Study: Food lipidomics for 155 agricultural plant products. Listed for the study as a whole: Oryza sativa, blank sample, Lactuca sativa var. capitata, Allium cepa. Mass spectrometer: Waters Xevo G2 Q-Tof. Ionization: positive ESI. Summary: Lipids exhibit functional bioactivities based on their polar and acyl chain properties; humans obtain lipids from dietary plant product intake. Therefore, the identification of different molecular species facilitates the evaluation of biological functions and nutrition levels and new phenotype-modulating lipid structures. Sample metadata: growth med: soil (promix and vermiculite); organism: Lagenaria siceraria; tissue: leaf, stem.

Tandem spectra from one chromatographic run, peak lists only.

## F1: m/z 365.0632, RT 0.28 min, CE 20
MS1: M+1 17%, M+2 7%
127.0378:100

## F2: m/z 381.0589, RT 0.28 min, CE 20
163.0384:100
215.0402:79

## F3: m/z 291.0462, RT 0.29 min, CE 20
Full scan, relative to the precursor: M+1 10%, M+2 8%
202.0742:100
128.9930:87
132.0661:63
218.1337:63
231.1425:55
101.0256:50

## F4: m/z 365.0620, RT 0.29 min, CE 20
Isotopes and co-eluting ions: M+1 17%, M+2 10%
203.0578:100
117.2978:67
128.0624:67
160.0336:63

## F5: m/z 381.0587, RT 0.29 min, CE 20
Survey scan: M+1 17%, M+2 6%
137.0798:100
201.0168:77
288.9831:54

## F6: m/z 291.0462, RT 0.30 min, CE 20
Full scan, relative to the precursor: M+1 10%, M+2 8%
101.0586:100
115.0398:56
109.0651:23
111.0107:22
183.0916:22

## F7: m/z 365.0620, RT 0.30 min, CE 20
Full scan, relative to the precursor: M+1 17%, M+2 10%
125.0516:100
258.8907:18
185.0423:16
203.0534:14
121.0324:12
149.1343:11
211.9592:11

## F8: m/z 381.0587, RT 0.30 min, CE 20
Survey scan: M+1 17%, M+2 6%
186.0476:100
177.0485:26
185.0927:23

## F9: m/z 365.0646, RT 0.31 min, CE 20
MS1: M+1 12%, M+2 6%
203.1176:100
246.0852:97
145.1051:82
310.1211:73
327.0753:70
148.0856:61

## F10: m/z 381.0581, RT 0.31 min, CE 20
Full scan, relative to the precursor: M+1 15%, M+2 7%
331.2034:100
123.0810:75
180.0339:52
219.0293:40
161.0567:38

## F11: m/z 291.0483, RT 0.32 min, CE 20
120.0785:100
109.0756:90
122.1021:86
201.0394:72
183.0814:69
101.0654:62
172.0845:62
272.1697:62

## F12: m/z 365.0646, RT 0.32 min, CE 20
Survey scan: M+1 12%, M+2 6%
185.0430:100
262.0171:77
283.0638:37
121.1025:34
307.1898:34
111.0361:33
185.0309:29
144.0481:27
203.0394:27

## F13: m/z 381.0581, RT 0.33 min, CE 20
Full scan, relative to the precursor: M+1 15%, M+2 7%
366.2276:100

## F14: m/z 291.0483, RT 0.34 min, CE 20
129.0680:100
112.0413:59
101.0169:48
140.0766:43
127.0430:39

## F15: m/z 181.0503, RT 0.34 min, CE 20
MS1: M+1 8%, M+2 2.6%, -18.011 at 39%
117.0332:100
163.0393:75
114.0607:51
120.0581:46
103.0506:42
124.9575:42
136.0682:35
137.0181:31
135.0423:28

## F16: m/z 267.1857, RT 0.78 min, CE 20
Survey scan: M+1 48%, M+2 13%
183.0951:100
184.1008:96
166.0649:80
211.1285:49
167.0711:48
182.0832:35
182.1010:23
185.1059:18
169.0879:13
156.0712:12
168.0819:11
139.0577:9
194.1006:7
140.0512:7
253.1704:7
154.0656:7
117.0574:7
168.0660:7

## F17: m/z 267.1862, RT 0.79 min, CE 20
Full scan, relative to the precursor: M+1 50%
166.0650:100
183.0964:66
183.0866:53
182.0864:41
167.0733:38
211.1237:37
184.1091:26
184.0909:22
140.0546:21
107.0637:17
185.0997:15
143.0795:15
212.1360:12
139.0550:11
167.0614:6
129.0752:6
181.0797:6
253.1610:6

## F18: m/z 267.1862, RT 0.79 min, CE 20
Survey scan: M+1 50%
184.1013:100
166.0624:72
183.0921:63
211.1240:39
183.0800:34
182.0877:32
166.0735:31
185.1067:20
169.0905:15
167.0734:15
182.0759:14
210.1147:14
211.1051:14
169.0825:12
181.0743:10
139.0517:7
140.0502:7
167.0541:5

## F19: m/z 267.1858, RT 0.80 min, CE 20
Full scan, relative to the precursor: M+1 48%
183.0942:100
184.1023:94
211.1234:64
166.0681:60
166.0586:51
167.0768:48
168.0789:40
182.0767:37
182.0863:33
212.1341:30
185.1059:30
157.0810:26
169.0950:23
139.0564:22
169.0859:14
253.1730:13
155.0839:12
118.0629:10

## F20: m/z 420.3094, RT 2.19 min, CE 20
136.0745:100
165.0526:41
182.0808:32
119.0503:12
147.0458:10
123.0393:9
148.0420:8
137.0814:6
123.0499:5
149.0444:4
119.0557:4
183.0875:4
166.0526:2
137.0700:2
136.0429:1
334.9656:1
136.0125:1
243.1491:1

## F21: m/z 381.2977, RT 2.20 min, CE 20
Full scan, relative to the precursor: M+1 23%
117.0567:100
155.1532:15
118.0125:6
155.1461:6
150.1086:6
135.1136:4

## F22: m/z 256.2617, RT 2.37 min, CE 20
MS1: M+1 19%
130.1233:100
102.0909:98
215.1928:58
215.1491:50
153.1021:46

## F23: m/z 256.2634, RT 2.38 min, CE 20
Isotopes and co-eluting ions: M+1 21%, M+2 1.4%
116.1079:100
163.1496:47
109.1012:44

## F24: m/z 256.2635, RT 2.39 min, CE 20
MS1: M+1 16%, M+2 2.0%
256.2665:100
238.2417:39
102.0898:35
210.0310:31
158.0763:23
160.8772:19
193.1494:19
113.9825:18
155.9773:18
117.9575:17
158.1603:16
215.2148:16
220.1005:16
114.0907:14
115.9521:14

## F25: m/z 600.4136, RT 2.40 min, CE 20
145.1070:100
142.0787:91
181.1098:91
298.1728:91
157.1035:86
109.1057:71
183.1159:70
171.1206:67
209.1433:67
123.0842:66
121.1040:65
167.1003:63
195.1119:57
211.1420:55
234.1649:54
159.1128:53
145.0995:53
233.1569:49

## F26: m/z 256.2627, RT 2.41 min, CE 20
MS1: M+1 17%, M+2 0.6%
256.2614:100
137.0649:43

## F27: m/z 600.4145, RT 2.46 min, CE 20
157.1005:100
195.1158:84
185.1342:82
171.1167:71
287.1734:68
167.1069:68
183.1171:63
119.0865:63
159.1159:62
122.1039:60
131.0862:60
233.1489:59
275.1975:58
221.1402:57
165.0862:55
143.0838:50
438.3012:47
133.1016:47

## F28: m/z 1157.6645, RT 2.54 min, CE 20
356.1595:100
469.2453:72
820.3841:47
487.2569:37
374.1709:34
1029.6498:29
588.3006:26
1085.1780:26
1029.1519:20
1157.6721:20
657.3373:20
994.1235:19
273.1207:18
639.3182:18
335.1902:17
1085.6805:16
1086.7056:16
993.6120:15

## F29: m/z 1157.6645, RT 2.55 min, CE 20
469.2466:100
356.1631:87
487.2504:58
374.1741:50
1029.1503:49
820.3779:49
1028.6387:47
821.3941:39
1085.6862:39
588.2888:35
1086.1830:34
639.3073:34
657.3120:29
888.0500:26
887.5477:26
1029.6260:23
273.1317:22
993.6207:22

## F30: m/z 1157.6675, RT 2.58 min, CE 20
469.2474:100
820.3865:60
487.2611:47
1029.1338:46
1028.6394:45
657.3256:37
187.1525:33
1085.6838:32
356.1687:32
491.2556:31
470.2593:30
588.2866:27
993.1030:25
374.1764:23
401.3000:22
993.6476:21
887.5231:21
639.3205:21

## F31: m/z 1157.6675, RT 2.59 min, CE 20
469.2517:100
1029.1500:71
1153.3228:41
993.6417:36
356.1418:35
1157.6542:34
1085.2124:34
470.2528:33
374.1606:32
1085.7275:29
908.8781:25
1029.6210:24
588.3231:24
657.3113:24
487.2467:23
1028.6450:22
374.1845:22
356.1685:21

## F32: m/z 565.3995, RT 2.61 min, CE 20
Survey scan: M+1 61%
184.0726:100
197.1339:32
163.1158:26
122.1130:26
157.0903:24
143.0935:23
221.1435:22
121.1097:20
195.1232:20
547.5494:20
145.1069:19
159.1211:19
198.1380:18
109.0646:18
565.4063:16
171.1135:14
259.1632:14
203.1501:13

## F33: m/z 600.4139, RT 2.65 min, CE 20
185.1313:100
119.0866:95
121.1050:88
167.1076:82
107.0852:75
221.1508:74
159.1184:73
171.1197:71
195.1169:68
145.1006:64
197.1349:61
233.1555:59
490.3702:58
181.0992:57
133.1042:57
131.0847:56
143.0844:52
157.1026:49

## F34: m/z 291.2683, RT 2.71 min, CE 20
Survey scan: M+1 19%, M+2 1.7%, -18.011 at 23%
109.1051:100
175.0793:93
121.0988:58
232.1463:50
110.1119:37
105.0767:32
147.1272:28
252.1568:28
257.2195:28
147.1165:27

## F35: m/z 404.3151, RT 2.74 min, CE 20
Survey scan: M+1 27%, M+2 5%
120.0823:100
166.0854:40
121.0852:9
167.0897:4
131.0506:4
149.0629:4
103.0555:2
109.1031:2
149.0531:1
150.0674:1

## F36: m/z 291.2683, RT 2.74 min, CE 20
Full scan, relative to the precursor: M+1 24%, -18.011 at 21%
157.0953:100
274.2618:53
109.0998:43
192.1922:39
161.1371:36
177.1634:34
131.0919:33
183.1602:33
136.1262:31
123.1255:29
191.1745:26
291.2683:25
177.1739:24
195.1698:23
109.1065:23
117.0719:22
135.1234:19
121.1007:18

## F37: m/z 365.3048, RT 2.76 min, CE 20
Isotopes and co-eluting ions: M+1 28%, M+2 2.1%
121.1054:100
109.1051:94
147.1137:86
291.2812:85
235.2145:51
115.1568:43
147.1249:37
249.2243:37
123.0676:35
218.2068:34
135.1142:29
205.0631:29
251.0464:28
119.0855:26
123.1204:26
137.1335:26
144.0986:26

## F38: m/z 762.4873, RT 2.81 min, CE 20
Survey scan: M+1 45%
277.1811:100
589.4276:97
621.4898:44
589.4638:34
624.4715:31
762.4768:23
590.4530:16
622.4720:15
621.4483:14
731.4740:13
279.1784:13
590.4741:12
730.4434:11
278.1870:11
590.4289:11
137.0595:11
278.1671:10
249.1914:10

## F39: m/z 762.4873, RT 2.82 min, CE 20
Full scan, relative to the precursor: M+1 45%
277.1797:100
621.4559:81
589.4266:58
589.4578:55
621.4778:44
278.1945:40
762.4781:38
590.4323:26
320.2267:20
622.4806:14
249.1916:12
621.5082:10
320.2155:9
277.1312:8
231.1583:8
730.4782:8
143.0905:8
351.2127:8

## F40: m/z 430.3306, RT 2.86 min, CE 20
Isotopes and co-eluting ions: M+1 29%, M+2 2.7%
120.0826:100
166.0853:43
184.0735:38
123.1151:21
184.0601:15
124.9954:13
121.0782:12
151.1505:9
331.2662:9
430.3319:8
125.0102:6
135.1204:5
131.0453:5
109.1069:5
161.1414:4
185.0783:4
184.0328:4
122.1062:4

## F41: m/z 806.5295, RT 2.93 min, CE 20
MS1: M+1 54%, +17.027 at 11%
665.5092:100
806.5277:51
387.2853:41
331.2688:29
666.5040:29
369.2856:25
666.5352:14
666.0844:13
374.3035:10
611.4636:9
289.2113:8
335.2505:8
291.2048:7
305.2633:7
387.3560:7
161.1297:7
388.2892:7
667.5078:7

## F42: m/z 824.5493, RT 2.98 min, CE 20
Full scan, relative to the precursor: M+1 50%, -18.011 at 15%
335.2574:100
184.0751:74
611.4663:71
259.2035:54
336.2542:47
569.4037:42
333.2474:40
612.4613:33
121.1058:29
529.3936:28
333.2313:28
489.3483:25
259.2134:20
131.0873:20
336.2748:20
609.4570:19
175.1516:18
109.1041:18

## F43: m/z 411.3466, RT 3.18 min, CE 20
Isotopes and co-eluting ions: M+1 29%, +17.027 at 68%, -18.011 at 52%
107.0853:100
320.2940:97
131.0856:79
161.1373:72
143.0610:69
149.1352:68
111.0540:66
126.0128:66
135.1193:65
349.2831:65
179.1329:62
162.1434:59
319.2936:59
109.1005:56
139.0871:51
111.0436:49
229.1903:49
283.2252:49

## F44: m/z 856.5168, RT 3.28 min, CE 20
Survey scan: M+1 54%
335.2630:100
595.4682:43
336.2571:35
423.1457:31
596.4695:25
614.4898:19
856.5155:17
613.4916:17
561.2543:13
335.2369:13
131.0838:12
135.1208:9
261.2220:8
562.2991:7
243.2135:6
597.4720:6
159.1205:5
197.9969:5

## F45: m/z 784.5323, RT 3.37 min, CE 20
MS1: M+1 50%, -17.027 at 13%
643.5254:100
387.2831:86
644.5382:53
595.4783:52
643.4998:30
175.1477:26
331.2570:23
596.4785:20
645.5335:17
388.2933:15
149.1319:15
341.2718:11
741.5118:11
335.2540:10
213.1508:9
389.3092:9
119.0874:9
374.3002:8

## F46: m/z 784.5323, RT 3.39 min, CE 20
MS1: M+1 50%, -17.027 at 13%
643.5276:100
387.2834:75
644.5266:50
331.2586:42
643.5075:39
595.4792:35
388.2929:19
644.5505:19
418.2836:19
388.2753:11
645.5292:11
175.1443:10
193.1496:10
147.1204:10
388.3140:9
175.1557:9
331.2746:8
271.1999:8

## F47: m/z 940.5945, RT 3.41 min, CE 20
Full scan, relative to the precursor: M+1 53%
599.4684:100
335.2521:55
321.2397:52
600.4705:45
581.4500:31
629.2332:25
629.1992:23
322.2474:20
323.2441:19
556.1934:16
630.2391:14
163.0617:11
337.2766:11
171.1216:10
245.1743:10
557.1917:9
261.2200:9
333.2440:9

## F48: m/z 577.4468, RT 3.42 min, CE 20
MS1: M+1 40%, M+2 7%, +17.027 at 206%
489.1037:100
145.0496:62
397.3908:53
149.1376:43
397.3683:42
161.1426:42
135.1183:39
315.3009:38
163.1427:36
121.0990:35
299.2151:35
116.0401:27
175.1465:27
285.2420:24
288.2704:23
127.0423:22
398.3983:22
107.0862:20

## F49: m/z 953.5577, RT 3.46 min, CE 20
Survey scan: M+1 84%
629.2213:100
630.2198:59
556.1938:56
953.5545:45
557.1992:29
631.2333:21
569.1854:6
558.1946:6
632.2198:3
630.6003:2
570.2065:2
597.1970:2
908.5005:2
675.2492:2
335.2614:2
675.2723:2
676.2882:1
675.3022:1

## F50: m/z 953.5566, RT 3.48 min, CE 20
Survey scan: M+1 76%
629.2220:100
556.1901:52
630.2293:52
953.5558:39
631.2304:26
557.2038:18
558.1951:13
557.1837:10
675.2617:7
335.2574:3
617.1187:3
630.3119:3
558.5009:3
676.2348:3
613.4724:2
570.2106:2
677.2726:2
286.2174:2

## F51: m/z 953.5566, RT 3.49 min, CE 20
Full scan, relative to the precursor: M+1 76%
629.2228:100
630.2255:70
556.1957:61
953.5630:43
613.4822:33
557.1981:29
335.2639:22
335.2487:20
631.2348:18
614.4797:14
595.4684:11
333.2404:8
261.2294:7
336.2657:7
558.1815:7
595.5010:6
596.4758:5
261.2150:5

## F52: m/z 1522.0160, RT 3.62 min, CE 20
778.5329:100
779.5368:19
184.0745:15
763.4094:2
778.4424:1
780.5437:1

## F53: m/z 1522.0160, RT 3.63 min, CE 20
778.5353:100
779.5364:17
184.0744:13
573.4850:4
778.4550:2

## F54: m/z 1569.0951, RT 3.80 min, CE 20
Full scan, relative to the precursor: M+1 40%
613.4809:100
792.5596:71
614.4844:61
793.5626:51
335.2567:37
595.4694:18
794.5646:17
615.4873:13
337.2711:11
336.2616:11
596.4722:10
333.2431:7
261.2217:4
259.2055:3
338.2766:3
521.4326:2
334.2433:2
757.5236:2

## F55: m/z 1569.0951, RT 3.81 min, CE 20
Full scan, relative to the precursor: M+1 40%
613.4802:100
792.5599:72
614.4841:55
793.5629:55
335.2566:42
794.5639:17
595.4696:16
615.4900:12
336.2602:12
337.2733:10
333.2416:8
596.4728:8
261.2204:5
259.2054:4
338.2748:3
795.5690:3
775.5353:2
793.5021:2

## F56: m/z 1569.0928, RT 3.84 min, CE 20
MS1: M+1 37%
613.4792:100
792.5607:74
614.4833:57
793.5610:56
335.2584:38
794.5675:14
595.4658:12
336.2603:11
615.4836:9
337.2705:9
596.4714:8
333.2408:6
595.4984:5
261.2178:5
615.5048:4
259.2043:3
775.5339:3
776.5378:2

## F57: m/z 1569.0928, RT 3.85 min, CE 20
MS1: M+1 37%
613.4808:100
792.5557:85
614.4818:69
793.5584:57
335.2535:50
595.4740:22
794.5623:16
337.2760:14
615.4911:11
333.2452:11
336.2647:10
795.5785:7
261.2213:5
357.4930:4
259.2031:3
338.2709:3
143.0861:3
334.2440:3

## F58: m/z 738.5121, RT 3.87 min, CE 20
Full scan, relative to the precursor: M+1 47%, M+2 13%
549.4838:100
597.4846:49
550.4891:42
598.4922:23
551.4888:9
109.0998:4
239.2321:3
599.5075:3
599.4805:3
313.2641:2
111.1183:2
311.2567:2
123.1185:2
121.1032:2
125.1320:1
135.1132:1
239.2433:1
549.3458:1

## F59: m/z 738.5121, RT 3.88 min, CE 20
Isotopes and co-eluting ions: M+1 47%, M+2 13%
549.4855:100
550.4891:38
597.4882:27
598.4944:11
551.4957:8
239.2403:3
599.5031:2
111.1184:2
109.1026:2
311.2587:2
313.2682:2
239.2278:1
313.2844:1
121.0997:1
549.3998:1

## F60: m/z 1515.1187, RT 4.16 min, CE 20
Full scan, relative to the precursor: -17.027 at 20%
758.5643:100
1515.1194:58
184.0748:54
759.5760:24
760.5729:14
761.5609:3
756.5623:3
772.5744:2
772.6074:2
198.0987:2
756.5345:2
1510.0387:1
1513.1570:1
1170.9768:1
1485.7537:1
757.5535:1
1398.5273:1
167.1362:1

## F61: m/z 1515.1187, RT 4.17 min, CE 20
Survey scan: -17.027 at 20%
758.5679:100
184.0744:54
1515.1119:38
759.5613:25
760.5840:11
756.5481:5
760.5473:4
1161.0020:4
772.5655:3
761.5862:3
941.6306:2
772.6114:2
756.5846:2
758.4802:2
761.5571:2
772.5359:1
860.4716:1
1136.3171:1

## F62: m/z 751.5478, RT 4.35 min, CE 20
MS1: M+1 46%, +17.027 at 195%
579.5363:100
580.5353:60
581.5396:11
239.2330:7
111.1135:5
109.1030:4
638.6090:4
581.5143:4
137.1429:3
580.4707:3
357.9742:3
341.3095:2
184.0698:2
313.2767:2
638.5723:2
123.1155:2
249.2527:2
267.2585:1

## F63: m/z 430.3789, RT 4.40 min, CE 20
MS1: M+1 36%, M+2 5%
165.0921:100
430.3755:38
164.0815:25
137.0981:13
166.0937:12
136.0898:4
149.0919:4
205.1255:4
121.0642:3
391.8934:3
165.2151:3
135.0750:2
177.0946:2
205.1158:2
163.1132:2
164.1149:2
135.0854:1
138.1053:1

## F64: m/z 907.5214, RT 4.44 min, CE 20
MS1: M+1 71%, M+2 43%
569.2019:100
629.2220:69
570.2049:50
630.2262:38
597.1979:31
571.2043:22
907.5200:21
628.2209:16
598.1969:15
631.2248:14
541.2125:8
599.2001:7
542.2076:4
601.2314:4
543.2063:2
600.2129:2
596.1925:2
847.5107:2

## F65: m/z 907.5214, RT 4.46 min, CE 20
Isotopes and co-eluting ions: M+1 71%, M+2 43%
569.2023:100
629.2228:80
570.2064:51
630.2255:42
597.1979:34
907.5239:28
571.2061:27
631.2254:19
598.2018:17
628.2159:16
541.2076:10
601.2294:7
599.1976:7
542.2128:5
847.5044:3
602.2327:3
572.2084:3
632.2228:2

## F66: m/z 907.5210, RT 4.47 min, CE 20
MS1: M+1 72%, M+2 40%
569.2021:100
629.2222:77
570.2046:51
630.2242:44
597.1971:31
907.5184:29
571.2034:22
631.2260:19
598.2002:17
628.2164:16
541.2079:10
599.1977:7
601.2277:6
542.2072:4
602.2283:3
572.2032:3
600.2143:2
847.5018:2

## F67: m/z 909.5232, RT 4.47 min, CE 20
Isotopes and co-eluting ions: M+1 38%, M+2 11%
570.2048:100
569.2017:90
630.2245:80
629.2225:68
571.2032:51
631.2244:41
598.1984:33
597.1995:29
909.5262:24
599.1988:18
572.2073:15
632.2313:14
907.5229:12
628.2170:12
542.2114:11
541.2082:10
601.2252:6
543.2130:6

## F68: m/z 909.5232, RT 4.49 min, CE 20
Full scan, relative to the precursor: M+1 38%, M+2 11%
570.2054:100
569.2021:91
630.2243:85
629.2223:72
571.2024:56
631.2240:45
598.1992:32
597.1974:28
909.5226:25
599.2009:20
572.2042:15
907.5161:13
632.2244:13
628.2128:11
541.2056:11
542.2118:9
601.2278:6
600.1979:6

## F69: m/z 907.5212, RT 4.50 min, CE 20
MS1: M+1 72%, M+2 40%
569.2022:100
629.2234:81
570.2058:50
630.2246:45
597.1978:36
907.5210:31
571.2035:22
628.2161:20
631.2234:19
598.2001:17
541.2083:10
599.1996:8
601.2283:7
542.2110:4
602.2313:3
572.2042:3
543.2074:3
600.2141:2

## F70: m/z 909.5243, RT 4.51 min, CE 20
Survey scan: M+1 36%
570.2058:100
569.2021:98
630.2244:85
629.2224:75
571.2017:58
631.2234:46
598.1996:35
597.1978:30
909.5247:28
599.1987:19
572.2064:15
632.2252:14
628.2158:13
907.5227:13
542.2123:10
541.2070:9
600.2018:7
602.2332:6

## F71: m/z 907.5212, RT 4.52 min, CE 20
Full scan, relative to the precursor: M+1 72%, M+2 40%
569.2023:100
629.2239:83
570.2054:52
630.2256:45
597.1982:32
907.5225:29
571.2054:23
628.2167:20
631.2242:19
598.2001:18
541.2089:10
599.1992:8
601.2294:6
542.2094:4
602.2292:3
572.2064:2
596.1923:2
543.2122:2

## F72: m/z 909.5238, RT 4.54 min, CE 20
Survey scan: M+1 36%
570.2048:100
569.2017:94
630.2250:89
629.2217:79
571.2039:56
631.2235:49
598.1998:35
909.5234:30
597.1957:30
599.2003:17
572.2081:16
628.2132:15
632.2233:13
541.2054:12
907.5156:12
542.2098:10
601.2285:8
600.2028:6

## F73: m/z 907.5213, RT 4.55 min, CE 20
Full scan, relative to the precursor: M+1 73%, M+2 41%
569.2029:100
629.2240:78
570.2075:51
630.2252:43
597.1995:34
907.5208:30
571.2029:24
631.2239:20
628.2163:19
598.1974:11
541.2098:9
599.2037:8
542.2100:6
598.2175:5
601.2299:5
602.2275:3
847.5026:2
596.1975:2

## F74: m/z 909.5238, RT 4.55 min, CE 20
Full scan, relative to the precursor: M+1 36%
570.2065:100
569.2046:93
630.2266:92
629.2232:78
571.2053:58
631.2280:51
598.2025:33
909.5267:28
597.1969:27
599.1975:20
572.2040:16
907.5262:14
632.2256:14
628.2180:12
542.2117:9
602.2258:8
541.2158:6
543.2151:5
